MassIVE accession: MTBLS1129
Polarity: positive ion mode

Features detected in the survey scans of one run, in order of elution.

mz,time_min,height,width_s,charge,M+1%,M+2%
98.984,3.51,4.8e3,2,-,-,-
318.880,3.52,1.4e4,3,-,-,-
231.907,3.52,8.9e3,30,-,-,-
273.953,3.52,7.3e3,24,-,-,-
100.110,3.52,5.6e3,1,-,-,-
173.928,3.52,3.5e3,89,-,-,-
520.251,3.53,5.7e3,2,2,56,-
184.002,3.54,1.7e4,261,-,-,-
167.548,3.54,5.2e3,35,-,-,-
115.962,3.54,3.4e3,3,-,-,-
255.945,3.54,1.5e4,6,-,-,-
171.150,3.54,1.3e4,3,-,-,-
204.890,3.54,2.5e3,9,-,-,-
712.052,3.55,9.0e3,2,3,105,-
219.899,3.55,3.0e3,10,-,-,-
260.166,3.55,5.8e3,2,-,-,-
678.777,3.56,7.9e3,2,-,-,-
678.574,3.56,7.8e3,2,-,-,-
847.961,3.56,6.6e3,2,2,74,-
678.373,3.56,4.2e3,2,-,-,-
678.971,3.56,5.1e3,2,-,-,-
256.958,3.56,3.9e3,3,-,-,-
847.712,3.56,3.7e3,3,2,140,-
780.069,3.57,2.8e3,2,-,-,-
255.942,3.57,1.5e4,4,-,-,-
209.203,3.57,2.7e3,3,-,-,-
457.267,3.58,7.2e3,2,-,-,-
272.933,3.58,9.9e3,2,-,-,-
199.187,3.58,4.8e3,186,-,-,-
620.116,3.60,4.5e3,2,-,-,-
774.897,3.60,4.3e3,3,-,-,-
282.903,3.60,4.0e3,14,-,-,-
775.387,3.60,3.1e3,1,-,-,-
620.515,3.60,2.6e3,3,-,-,-
695.879,3.60,7.9e3,2,2,76,-
293.212,3.60,6.2e3,2,-,-,-
126.990,3.60,5.6e3,26,-,-,-
620.315,3.60,4.1e3,2,-,-,-
714.859,3.60,3.7e3,2,2,74,-
706.867,3.60,3.4e3,2,2,72,-
